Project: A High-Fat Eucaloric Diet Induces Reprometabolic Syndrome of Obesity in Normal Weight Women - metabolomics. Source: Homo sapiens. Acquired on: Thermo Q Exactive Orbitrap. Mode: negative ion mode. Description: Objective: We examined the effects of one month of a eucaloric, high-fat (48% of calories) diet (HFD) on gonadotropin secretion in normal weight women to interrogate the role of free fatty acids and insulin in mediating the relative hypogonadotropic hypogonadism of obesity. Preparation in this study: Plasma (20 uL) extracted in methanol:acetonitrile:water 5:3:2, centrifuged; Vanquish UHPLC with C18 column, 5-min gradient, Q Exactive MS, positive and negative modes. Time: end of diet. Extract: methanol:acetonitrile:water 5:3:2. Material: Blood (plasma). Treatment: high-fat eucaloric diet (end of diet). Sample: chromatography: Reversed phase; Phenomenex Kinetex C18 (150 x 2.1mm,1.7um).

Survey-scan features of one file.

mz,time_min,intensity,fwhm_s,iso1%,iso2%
256.001,0.51,1.4e5,2,-,-
212.959,0.51,1.3e5,2,-,-
97.958,0.51,1.2e5,3,-,-
269.010,0.51,1.1e5,2,-,-
183.993,0.51,9.7e4,3,-,-
254.994,0.51,9.2e4,2,-,-
73.230,0.51,7.7e4,2,-,-
71.012,0.51,7.4e4,2,-,-
88.038,0.51,7.0e4,3,-,-
327.015,0.51,3.8e5,3,-,-
158.045,0.51,3.6e5,2,-,-
88.039,0.51,3.5e5,3,-,-
330.095,0.51,3.0e5,3,-,-
100.039,0.51,3.0e5,2,-,-
354.994,0.51,2.9e5,4,-,-
231.062,0.51,2.8e5,2,-,-
486.061,0.51,2.7e5,2,54,-
496.046,0.51,2.7e5,2,-,-
299.020,0.51,2.6e5,3,-,-
169.977,0.51,2.6e5,3,-,-
112.936,0.51,2.5e5,2,-,-
272.065,0.51,2.5e5,3,-,-
969.132,0.51,2.3e5,2,-,-
352.015,0.51,2.2e5,3,-,-
663.062,0.51,2.2e5,3,-,-
719.093,0.51,2.1e5,2,-,-
605.144,0.51,2.1e5,2,-,-
387.036,0.51,2.0e5,2,-,-
171.000,0.51,1.9e5,2,-,-
446.966,0.51,1.9e5,2,-,-
101.047,0.51,1.9e5,3,-,-
69.014,0.51,1.5e5,2,-,-
73.231,0.51,1.5e5,2,-,-
166.923,0.51,1.5e5,3,-,-
462.068,0.51,1.0e5,2,-,-
368.042,0.51,1.0e5,2,-,-
80.024,0.51,9.2e4,7,-,-
645.089,0.51,8.9e4,3,-,-
77.296,0.51,8.5e4,2,-,-
254.982,0.51,8.2e4,5,-,-
125.986,0.51,8.1e4,2,-,-
971.130,0.51,7.4e4,2,-,-
545.106,0.51,6.3e4,3,-,-
273.073,0.52,2.3e5,3,-,-
365.993,0.52,2.3e5,2,38,-
98.963,0.52,1.5e5,2,-,-
290.100,0.52,1.4e5,2,-,-
171.076,0.52,1.4e5,4,-,-
619.106,0.52,1.1e5,2,-,-
367.004,0.52,9.9e4,3,-,-
190.035,0.52,9.2e4,2,-,-
649.046,0.52,7.1e4,3,-,-
164.926,0.52,3.3e5,3,-,-
207.014,0.52,3.3e5,4,-,-
129.018,0.52,3.2e5,3,-,-
208.857,0.52,1.6e5,2,-,-
430.988,0.52,9.2e4,3,-,-
106.013,0.52,6.5e4,6,-,-
111.007,0.53,3.4e5,3,-,-
247.094,0.53,3.4e5,3,-,-
117.018,0.53,3.3e5,3,-,-
156.894,0.53,3.1e5,23,-,-
404.951,0.53,2.9e5,2,-,-
206.860,0.53,2.4e5,2,-,-
391.009,0.53,2.4e5,3,-,-
102.018,0.53,2.3e5,7,-,-
775.015,0.53,2.0e5,3,-,-
194.936,0.53,1.9e5,3,-,-
98.965,0.53,1.8e5,3,-,-
476.084,0.53,1.5e5,2,-,-
438.931,0.53,1.4e5,2,-,-
217.083,0.53,1.2e5,4,-,-
277.105,0.53,1.2e5,2,-,-
144.029,0.53,1.1e5,6,-,-
386.977,0.53,1.1e5,4,-,-
365.006,0.54,3.7e5,5,-,-
351.013,0.54,3.5e5,6,-,-
757.044,0.54,2.7e5,2,-,-
420.927,0.54,2.7e5,4,-,-
411.031,0.54,2.5e5,2,30,-
422.923,0.54,1.9e5,3,-,-
772.009,0.54,1.7e5,3,-,-
234.081,0.54,1.5e5,4,-,-
173.056,0.54,1.5e5,5,-,-
168.835,0.54,1.4e5,2,-,-
777.014,0.54,1.0e5,2,-,-
727.982,0.54,1.0e5,4,-,-
426.023,0.54,6.9e4,2,-,-
405.977,0.54,6.6e4,1,-,-
170.832,0.54,2.5e5,3,-,-
524.986,0.54,1.8e5,2,-,-
131.001,0.54,1.4e5,6,-,-
360.994,0.54,1.3e5,4,-,-
149.011,0.54,1.2e5,5,-,-
448.990,0.54,1.2e5,1,-,-
351.977,0.54,8.1e4,4,-,-
386.989,0.54,6.9e4,3,-,-
115.014,0.54,6.8e4,6,-,-
188.023,0.54,5.9e4,4,-,-
194.946,0.55,3.8e5,3,-,-
